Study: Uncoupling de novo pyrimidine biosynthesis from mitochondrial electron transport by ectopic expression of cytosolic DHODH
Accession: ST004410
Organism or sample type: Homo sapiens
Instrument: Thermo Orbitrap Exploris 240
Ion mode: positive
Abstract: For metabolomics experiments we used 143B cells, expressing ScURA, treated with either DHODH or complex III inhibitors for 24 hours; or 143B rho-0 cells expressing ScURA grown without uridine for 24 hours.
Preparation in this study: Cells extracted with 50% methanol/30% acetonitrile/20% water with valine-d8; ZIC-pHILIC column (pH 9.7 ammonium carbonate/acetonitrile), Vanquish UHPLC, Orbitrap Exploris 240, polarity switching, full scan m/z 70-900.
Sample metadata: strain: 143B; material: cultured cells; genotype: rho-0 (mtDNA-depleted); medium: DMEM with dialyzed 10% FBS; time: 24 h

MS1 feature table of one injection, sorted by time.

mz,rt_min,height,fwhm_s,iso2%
253.023,12.12,8.6e4,68,-
563.925,12.12,5.5e4,50,-
714.476,12.13,5.4e4,7,-
714.894,12.18,1.0e5,8,-
193.998,12.20,7.3e5,50,-
387.961,12.20,5.7e4,62,-
335.279,12.28,7.2e4,366,-
236.938,12.31,5.7e4,160,-
193.998,12.34,7.6e5,13,-
212.089,12.40,8.7e4,56,-
714.476,12.43,5.6e4,6,-
212.090,12.48,1.0e5,22,-
574.827,12.49,8.9e4,155,-
714.893,12.56,7.0e4,8,-
779.520,12.56,6.2e4,11,-
255.945,12.62,2.0e5,187,-
240.144,12.63,1.0e5,21,-
388.181,12.63,7.8e4,78,-
411.918,12.63,7.4e4,79,-
714.560,12.67,7.2e4,30,-
74.098,12.68,8.1e4,10,-
296.971,12.68,7.0e4,158,-
222.029,12.70,1.0e5,148,-
431.909,12.71,1.0e5,149,-
212.099,12.73,1.8e5,4,-
397.993,12.74,1.2e5,143,-
288.920,12.78,2.3e5,6,-
273.917,12.78,1.2e5,161,-
314.944,12.78,1.1e5,157,-
434.849,12.78,8.6e4,4,-
456.832,12.78,6.6e4,10,-
193.998,12.81,8.4e5,25,-
369.962,12.82,6.1e4,118,-
217.998,12.88,5.4e4,142,-
714.727,12.90,5.6e4,9,-
316.285,12.92,6.2e4,328,-
586.814,12.92,5.2e4,71,-
339.264,12.93,4.8e5,290,-
220.133,12.93,1.3e5,371,-
388.254,12.93,8.7e4,38,-
212.212,12.93,7.9e4,222,-
197.129,12.93,6.9e4,25,-
242.158,12.93,5.8e4,83,-
606.801,12.96,7.0e4,144,-
390.891,12.96,6.9e4,157,-
750.807,12.96,5.5e4,10,-
584.819,12.98,1.1e5,132,-
566.845,13.01,1.3e5,131,-
390.882,13.02,1.1e5,127,-
880.827,13.02,8.5e4,90,-
408.855,13.04,1.1e5,150,-
227.201,13.04,1.1e5,314,-
213.148,13.04,5.4e4,198,-
376.893,13.09,8.3e4,82,-
394.891,13.09,6.8e4,145,-
550.869,13.10,1.8e5,136,-
193.998,13.17,9.5e5,29,-
572.851,13.18,1.0e5,140,-
552.885,13.18,5.4e4,133,-
704.863,13.20,3.4e5,123,-
742.810,13.21,6.3e4,80,-
408.893,13.21,5.4e4,143,-
212.099,13.23,2.0e5,4,-
212.103,13.23,7.0e4,3,-
374.905,13.24,1.2e5,144,-
159.113,13.26,5.3e4,142,-
156.991,13.31,3.6e5,4,-
115.964,13.31,1.6e5,16,-
158.986,13.31,1.5e5,5,-
275.913,13.31,1.2e5,7,-
117.960,13.31,7.9e4,12,-
290.944,13.31,7.7e4,138,-
97.040,13.31,7.2e4,7,-
117.066,13.31,5.5e4,324,-
414.863,13.34,9.6e4,142,-
240.144,13.35,1.1e5,24,-
552.845,13.37,1.1e5,136,-
193.998,13.38,9.5e5,6,-
74.097,13.38,1.3e5,6,-
430.837,13.38,1.1e5,147,-
257.978,13.40,2.2e5,163,-
530.904,13.40,5.1e4,77,-
409.853,13.42,1.1e5,136,-
273.955,13.42,8.6e4,164,-
212.089,13.43,9.8e4,73,-
425.882,13.43,5.6e4,153,-
277.199,13.45,4.0e5,371,-
224.164,13.45,3.9e5,465,-
428.276,13.45,1.0e5,293,-
588.827,13.48,9.4e4,136,-
764.793,13.48,5.1e4,80,-
415.931,13.51,6.4e4,143,-
239.967,13.52,1.1e5,166,-
123.040,13.54,1.1e5,259,-
212.099,13.57,1.6e5,6,-
212.103,13.57,8.9e4,8,-
177.975,13.59,9.1e4,140,-
552.858,13.62,1.1e5,113,-
285.200,13.62,1.1e5,292,-
585.817,13.62,8.2e4,117,-
412.864,13.62,8.1e4,163,-
61.209,13.62,5.4e4,139,-
328.197,13.63,1.5e5,896,-
150.112,13.63,1.0e5,279,-
574.839,13.63,8.6e4,86,-
392.915,13.68,1.3e5,145,-
529.903,13.68,6.0e4,63,-
193.998,13.70,1.0e6,51,-
277.927,13.71,8.5e4,204,-
214.927,13.71,7.4e4,164,-
393.920,13.73,9.2e4,124,-
253.216,13.74,5.5e4,158,-
259.966,13.76,1.2e5,148,-
726.846,13.77,3.5e5,133,-
551.885,13.79,6.2e4,74,-
280.994,13.81,2.3e5,167,-
212.098,13.81,2.2e5,4,-
158.961,13.81,1.5e5,137,-
286.213,13.81,6.2e4,239,-
274.915,13.81,5.5e4,162,-
235.966,13.82,2.0e5,141,-
315.942,13.82,1.4e5,167,-
289.237,13.85,6.4e4,368,-
396.887,13.87,1.5e5,160,-
212.089,13.87,8.8e4,24,-
220.935,13.88,8.9e5,187,-
212.102,13.88,8.0e4,23,-
607.799,13.88,5.7e4,118,-
295.937,13.93,5.6e4,167,-
220.935,13.95,9.9e5,4,-
284.197,13.95,6.7e5,303,-
299.258,13.98,9.5e4,285,-
213.095,14.01,9.4e4,138,-
178.975,14.01,9.2e4,136,-
314.217,14.01,5.5e4,381,-
748.829,14.02,2.9e5,77,-
302.976,14.02,9.3e4,148,-
107.070,14.02,6.7e4,376,-
610.810,14.02,5.7e4,164,-
418.869,14.02,5.3e4,28,-
398.875,14.04,9.5e4,78,-
212.089,14.06,8.3e4,14,-
240.143,14.09,1.2e5,123,-
234.185,14.09,6.4e4,371,-
376.921,14.10,5.6e4,137,-
236.909,14.13,8.5e4,43,-
412.873,14.13,7.9e4,163,-
594.832,14.13,6.3e4,41,-
572.863,14.15,7.4e5,65,-
420.857,14.15,9.0e4,36,-
438.855,14.15,5.8e4,43,-
212.102,14.16,6.8e4,8,-
434.855,14.16,6.7e4,17,-
434.846,14.16,5.5e4,29,-
596.821,14.16,5.4e4,54,-
594.845,14.18,5.2e5,16,-
770.811,14.18,1.9e5,22,-
632.792,14.18,5.1e4,19,-
792.792,14.20,1.5e5,7,-
240.144,14.20,9.6e4,6,-
294.865,14.20,7.5e4,22,-
257.948,14.20,7.4e4,60,-
280.914,14.20,7.0e4,17,-
258.891,14.20,6.5e4,17,-
616.827,14.21,4.0e5,8,-
814.774,14.21,1.2e5,7,-
836.756,14.21,1.0e5,6,-
340.894,14.21,7.1e4,9,-
316.847,14.21,5.9e4,10,-
317.919,14.21,5.4e4,18,-
440.863,14.23,9.7e5,7,-
638.810,14.23,3.6e5,7,-
660.792,14.23,2.8e5,6,-
322.890,14.23,7.4e4,7,-
302.896,14.23,6.1e4,8,-
858.738,14.23,6.0e4,4,-
362.876,14.23,5.9e4,8,-
478.810,14.23,5.2e4,7,-
462.845,14.24,7.8e5,7,-
546.827,14.24,2.6e5,7,-
682.773,14.24,2.3e5,6,-
766.756,14.24,1.0e5,6,-
74.097,14.24,9.8e4,4,-
484.827,14.26,3.5e5,7,-
568.809,14.26,1.8e5,6,-
590.791,14.26,1.4e5,5,-
630.810,14.26,1.3e5,6,-
736.774,14.26,9.4e4,6,-
506.809,14.26,7.8e4,6,-
652.792,14.26,7.6e4,6,-
714.792,14.26,6.9e4,5,-
524.820,14.26,6.7e4,6,-
674.774,14.26,5.9e4,4,-
286.881,14.27,9.8e5,8,-
326.874,14.27,6.2e5,7,-
392.845,14.27,3.5e5,7,-
370.863,14.27,3.2e5,8,-
348.881,14.27,3.0e5,7,-
516.846,14.27,2.0e5,7,-
432.864,14.27,1.5e5,7,-
494.864,14.27,1.3e5,7,-
410.882,14.27,8.3e4,7,-
538.828,14.29,2.4e5,7,-
454.846,14.29,2.3e5,7,-
684.811,14.29,1.7e5,7,-
622.811,14.29,1.3e5,11,-
476.828,14.29,1.3e5,7,-
432.838,14.29,1.2e5,18,-
728.775,14.29,1.1e5,5,-
768.793,14.29,6.8e4,6,-
217.107,14.29,6.7e4,7,-
582.792,14.29,6.6e4,7,-
758.756,14.29,6.4e4,5,-
410.856,14.29,6.2e4,6,-
450.848,14.29,5.3e4,6,-
812.758,14.29,5.2e4,4,-
560.810,14.31,1.7e5,7,-
666.775,14.31,1.4e5,7,-
644.793,14.31,1.3e5,7,-
706.793,14.31,1.3e5,6,-
790.775,14.31,8.1e4,6,-
852.776,14.31,7.1e4,6,-
874.758,14.31,6.9e4,7,-
750.757,14.31,6.4e4,5,-
649.811,14.31,5.6e4,4,-
753.803,14.32,8.9e4,5,-
711.812,14.32,8.1e4,6,-
806.785,14.32,7.6e4,6,-
688.757,14.32,6.2e4,7,-
795.794,14.32,5.5e4,9,-
764.794,14.34,6.9e4,5,-
261.121,14.35,1.1e5,35,-
203.223,14.35,1.0e5,21,-
733.793,14.35,5.1e4,5,-
275.222,14.37,5.4e4,71,-
296.051,14.38,6.0e4,9,-
72.081,14.40,2.1e5,99,-
89.107,14.40,7.6e4,14,-
316.188,14.41,2.5e5,30,-
68.727,14.43,1.7e5,15,-
268.893,14.43,1.2e5,10,-
162.929,14.43,5.5e4,8,-
158.165,14.45,1.5e5,29,-
322.890,14.45,6.8e4,6,-
168.949,14.46,7.4e5,4,-
488.844,14.48,2.5e5,12,-
793.767,14.48,1.4e5,16,-
168.123,14.48,1.1e5,386,-
202.924,14.48,7.2e4,11,-
234.077,14.49,8.6e5,27,-
729.794,14.49,3.6e5,13,-
168.951,14.49,3.3e5,17,-
823.296,14.49,2.6e5,14,-
855.767,14.49,2.3e5,12,-
528.856,14.49,2.2e5,13,-
750.305,14.49,1.5e5,13,-
885.296,14.49,1.5e5,7,-
282.910,14.49,1.2e5,33,-
332.869,14.49,1.1e5,16,-
740.817,14.49,1.0e5,6,-
216.066,14.49,9.2e4,10,-
764.739,14.51,9.8e5,13,-
358.919,14.51,6.5e5,16,-
382.879,14.51,5.8e5,15,-
169.949,14.51,5.5e5,17,-
170.950,14.51,4.2e5,20,-
583.811,14.51,3.5e5,11,-
359.896,14.51,3.2e5,12,-
739.314,14.51,2.6e5,11,-
656.834,14.51,2.1e5,15,-
234.930,14.51,1.7e5,7,-
802.817,14.51,1.4e5,11,-
843.805,14.51,1.3e5,16,-
95.219,14.51,1.0e5,6,-
421.870,14.51,9.8e4,4,-
77.644,14.51,9.5e4,12,-
656.803,14.52,4.8e5,10,-
826.740,14.52,4.7e5,12,-
625.789,14.52,4.7e5,13,-
212.033,14.52,4.6e5,20,-
404.887,14.52,3.4e5,15,-
234.907,14.52,3.0e5,15,-
709.785,14.52,2.8e5,13,-
261.131,14.52,2.8e5,20,-
186.956,14.52,2.7e5,14,-
147.168,14.52,2.4e5,21,-
824.767,14.52,2.1e5,9,-
865.788,14.52,1.6e5,7,-
168.939,14.52,1.5e5,17,-
340.866,14.52,1.4e5,10,-
226.905,14.52,1.4e5,13,-
68.312,14.52,1.4e5,6,-
814.278,14.52,1.3e5,6,-
274.889,14.52,9.5e4,15,-
398.840,14.52,7.6e4,14,-
106.216,14.52,7.2e4,9,-
665.820,14.54,9.3e5,14,-
674.839,14.54,9.3e5,11,-
623.829,14.54,9.2e5,12,-
643.839,14.54,9.1e5,14,-
698.768,14.54,8.9e5,12,17
403.886,14.54,7.7e5,15,-
687.802,14.54,7.4e5,8,-
274.900,14.54,5.8e5,8,-
645.811,14.54,5.2e5,9,-
895.785,14.54,4.1e5,10,-
274.936,14.54,4.1e5,18,-
705.839,14.54,4.0e5,6,-
435.856,14.54,3.2e5,7,-
770.314,14.54,3.1e5,13,-
717.331,14.54,2.7e5,6,-
751.775,14.54,2.7e5,11,-
644.340,14.54,2.1e5,13,-
866.758,14.54,2.0e5,10,-
72.759,14.54,2.0e5,8,-
60.985,14.54,2.0e5,15,-
201.073,14.54,2.0e5,16,-
593.331,14.54,1.7e5,10,-
248.931,14.54,1.5e5,17,-
636.809,14.54,1.2e5,10,-
730.296,14.54,1.1e5,7,-
657.304,14.54,9.4e4,12,-
581.838,14.55,9.2e5,12,-
64.016,14.55,8.7e5,18,-
707.812,14.55,8.7e5,12,-
842.803,14.55,8.5e5,13,-
718.803,14.55,7.6e5,13,-
550.838,14.55,7.5e5,9,-
603.820,14.55,6.3e5,9,-
442.901,14.55,4.2e5,13,-
106.972,14.55,3.9e5,18,-
686.332,14.55,3.8e5,9,-
63.428,14.55,3.3e5,13,-
226.927,14.55,3.2e5,14,-
711.757,14.55,3.2e5,9,-
854.296,14.55,3.1e5,9,-
771.785,14.55,3.1e5,9,-
801.314,14.55,2.8e5,11,-
497.856,14.55,2.7e5,11,-
655.331,14.55,2.7e5,11,-
708.314,14.55,2.2e5,11,-
442.875,14.55,2.0e5,10,-
817.722,14.55,2.0e5,14,-
792.296,14.55,1.9e5,12,-
815.749,14.55,1.9e5,12,-
128.959,14.55,1.8e5,15,-
85.221,14.55,1.8e5,8,-
79.648,14.55,1.7e5,13,-
784.735,14.55,1.7e5,13,-
245.099,14.55,1.6e5,21,-
75.201,14.55,1.6e5,12,-
357.909,14.55,1.5e5,13,-
540.348,14.55,1.3e5,11,-
88.979,14.55,1.2e5,13,-
298.922,14.55,1.1e5,14,-
73.197,14.55,1.1e5,12,-
128.934,14.55,1.1e5,19,-
91.422,14.55,8.9e4,7,-
778.830,14.57,1.0e6,13,-
758.821,14.57,9.6e5,12,-
780.803,14.57,9.2e5,12,-
804.758,14.57,9.0e5,11,-
634.820,14.57,8.3e5,10,-
601.848,14.57,7.7e5,11,-
864.785,14.57,6.9e5,11,-
541.820,14.57,6.4e5,10,-
742.757,14.57,5.9e5,10,-
667.794,14.57,4.6e5,9,-
812.305,14.57,3.3e5,12,-
728.322,14.57,3.0e5,13,-
217.104,14.57,3.0e5,25,-
747.830,14.57,2.8e5,13,-
226.925,14.57,2.7e5,14,-
781.305,14.57,2.6e5,9,-
678.816,14.57,2.5e5,7,-
582.340,14.57,2.5e5,7,-
759.323,14.57,2.4e5,11,-
504.849,14.57,2.3e5,12,-
678.771,14.57,2.2e5,15,-
572.820,14.57,1.9e5,15,-
678.785,14.57,1.8e5,10,-
360.897,14.57,1.7e5,12,-
765.743,14.57,1.7e5,7,-
837.718,14.57,1.6e5,12,-
572.807,14.57,1.6e5,15,-
835.758,14.57,1.5e5,10,-
866.732,14.57,1.4e5,18,-
70.755,14.57,1.2e5,12,-
215.089,14.57,1.2e5,19,-
896.287,14.57,1.1e5,9,-
119.070,14.57,1.0e5,25,-
242.914,14.57,9.1e4,7,-
294.873,14.57,8.8e4,7,-
853.794,14.59,1.0e6,12,-
749.803,14.59,8.2e5,12,-
791.794,14.59,7.2e5,12,-
833.785,14.59,5.6e5,13,-
539.847,14.59,5.4e5,14,-
633.851,14.59,5.3e5,13,-
844.776,14.59,5.2e5,12,-
